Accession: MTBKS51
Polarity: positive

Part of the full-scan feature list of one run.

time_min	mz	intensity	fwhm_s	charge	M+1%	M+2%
16.31	795.585	3.9e1	4	-	-	-
16.31	403.309	3.5e1	4	-	-	-
16.32	422.375	9.8e1	14	-	-	-
16.32	443.341	8.8e1	26	-	-	-
16.32	746.575	8.8e1	4	1	52	-
16.32	495.471	8.8e1	5	-	-	-
16.32	489.416	8.4e1	6	-	-	-
16.32	503.427	8.2e1	5	-	-	-
16.32	636.653	7.9e1	10	-	-	-
16.32	515.437	7.6e1	11	-	-	-
16.32	497.475	7.1e1	5	-	-	-
16.32	591.576	6.8e1	6	-	-	-
16.32	660.640	6.7e1	5	-	-	-
16.32	415.307	6.5e1	5	-	-	-
16.32	397.348	5.8e1	7	-	-	-
16.32	553.449	5.4e1	5	-	-	-
16.33	537.509	9.5e1	11	-	-	-
16.33	498.512	6.9e1	8	-	-	-
16.33	502.427	6.2e1	10	-	-	-
16.33	661.522	5.9e1	4	-	-	-
16.33	674.659	5.6e1	2	-	-	-
16.33	707.517	4.7e1	10	-	-	-
16.33	352.309	4.3e1	7	-	-	-
16.33	539.438	3.9e1	4	-	-	-
16.34	480.443	1.1e2	17	-	-	-
16.34	513.423	1.1e2	9	-	-	-
16.34	425.379	8.6e1	10	-	-	-
16.34	273.171	7.6e1	18	-	-	-
16.34	377.306	7.1e1	17	-	-	-
16.34	462.404	7.0e1	24	-	-	-
16.34	426.401	6.5e1	5	-	-	-
16.34	545.483	6.3e1	3	-	-	-
16.34	567.491	5.2e1	6	-	-	-
16.34	382.335	5.0e1	5	-	-	-
16.34	744.593	4.6e1	6	1	70	-
16.34	195.126	4.2e1	15	-	-	-
16.35	605.595	6.8e1	6	-	-	-
16.36	1212.591	1.1e2	4	-	-	-
16.36	423.357	9.6e1	9	-	-	-
16.36	466.431	8.3e1	6	-	-	-
16.36	964.732	7.9e1	7	1	54	-
16.36	368.311	6.6e1	6	-	-	-
16.36	622.289	5.9e1	4	-	-	-
16.36	652.686	5.3e1	6	-	-	-
16.36	623.630	5.1e1	2	-	-	-
16.36	381.326	4.4e1	6	-	-	-
16.36	485.386	1.2e2	5	-	-	-
16.36	543.456	9.3e1	6	-	-	-
16.36	415.310	8.0e1	7	-	-	-
16.36	501.412	7.8e1	8	-	-	-
16.36	630.608	7.4e1	6	-	-	-
16.36	671.286	6.4e1	4	-	-	-
16.36	182.979	6.3e1	10	-	-	-
16.36	676.683	5.8e1	9	-	-	-
16.36	610.194	5.2e1	16	-	-	-
16.36	645.263	5.1e1	3	-	-	-
16.36	661.229	4.5e1	4	-	-	-
16.36	970.695	3.8e1	5	-	-	-
16.36	647.638	3.7e1	5	-	-	-
16.36	112.092	3.0e1	7	-	-	-
16.37	447.372	9.4e1	8	-	-	-
16.37	439.395	7.7e1	7	-	-	-
16.37	394.351	7.4e1	40	-	-	-
16.37	599.512	7.1e1	5	-	-	-
16.37	610.643	6.5e1	9	-	-	-
16.37	678.693	3.6e1	4	-	-	-
16.38	436.395	8.5e1	5	-	-	-
16.38	630.486	5.7e1	6	-	-	-
16.38	641.543	5.5e1	4	-	-	-
16.38	934.715	4.9e1	6	-	-	-
16.38	747.590	4.8e1	8	-	-	-
16.38	589.554	4.8e1	4	-	-	-
16.38	935.739	3.3e1	4	-	-	-
16.39	379.311	1.1e2	32	-	-	-
16.39	925.667	1.1e2	6	-	-	-
16.39	568.576	1.1e2	3	-	-	-
16.39	522.507	1.0e2	4	-	-	-
16.39	557.465	8.9e1	6	-	-	-
16.39	512.518	8.5e1	4	-	-	-
16.39	582.602	8.2e1	18	-	-	-
16.39	505.445	8.1e1	4	-	-	-
16.39	469.370	7.6e1	8	-	-	-
16.39	672.541	6.2e1	5	-	-	-
16.39	575.438	5.4e1	4	-	-	-
16.39	941.639	5.3e1	5	-	-	-
16.39	409.360	5.1e1	6	-	-	-
16.39	384.365	4.4e1	10	-	-	-
16.39	927.660	3.4e1	4	-	-	-
16.40	606.601	1.1e2	22	-	-	-
16.40	542.436	1.1e2	4	-	-	-
16.40	423.364	1.1e2	4	-	-	-
16.40	437.384	8.5e1	5	-	-	-
16.40	475.401	7.6e1	18	-	-	-
16.40	493.456	7.5e1	8	-	-	-
16.40	367.316	6.8e1	30	-	-	-
16.40	354.293	6.4e1	5	-	-	-
16.40	434.374	5.5e1	17	-	-	-
16.40	686.647	5.4e1	3	-	-	-
16.40	223.996	3.2e1	9	-	-	-
16.41	532.488	8.9e1	5	-	-	-
